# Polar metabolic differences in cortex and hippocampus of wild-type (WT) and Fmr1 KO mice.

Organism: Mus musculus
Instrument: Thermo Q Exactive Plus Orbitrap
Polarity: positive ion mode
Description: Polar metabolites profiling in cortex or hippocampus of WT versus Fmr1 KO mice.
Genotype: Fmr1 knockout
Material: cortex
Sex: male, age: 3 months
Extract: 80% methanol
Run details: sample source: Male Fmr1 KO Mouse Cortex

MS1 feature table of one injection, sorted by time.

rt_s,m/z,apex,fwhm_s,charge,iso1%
675,989.114,4.5e5,17,1,66
675,840.549,3.6e5,17,-,-
675,933.386,2.9e5,29,1,40
675,987.818,2.8e5,19,-,-
675,883.682,2.4e5,28,-,-
675,840.748,1.9e5,25,-,-
675,930.546,1.6e5,13,-,-
675,984.350,1.4e5,12,-,-
675,929.717,1.3e5,23,-,-
675,884.050,1.2e5,10,-,-
675,931.882,1.1e5,10,-,-
675,984.463,8.5e4,13,-,-
675,881.313,8.4e4,10,-,-
675,434.985,8.4e4,12,-,-
675,109.869,8.3e4,14,-,-
675,109.875,7.4e4,13,-,-
675,190.157,7.1e4,13,-,-
675,107.071,6.8e4,45,-,-
675,103.734,6.7e4,14,-,-
677,884.841,7.1e5,25,-,-
677,884.524,6.8e5,26,-,-
677,989.055,6.7e5,20,-,-
677,932.718,4.1e5,7,-,-
677,987.584,3.3e5,20,-,-
677,991.231,3.0e5,17,-,-
677,800.619,2.8e5,9,-,-
677,989.759,2.8e5,15,-,-
677,935.108,2.7e5,13,-,-
677,989.173,2.6e5,30,-,-
677,935.883,2.6e5,12,-,-
677,990.816,2.4e5,10,-,-
677,930.437,1.7e5,19,-,-
677,985.053,1.3e5,19,-,-
677,103.746,1.1e5,20,-,-
677,103.740,1.0e5,22,-,-
677,939.276,8.5e4,7,-,-
678,988.290,5.7e5,22,-,-
678,987.526,4.9e5,13,-,-
678,840.499,4.6e5,28,-,-
678,840.349,3.6e5,14,-,-
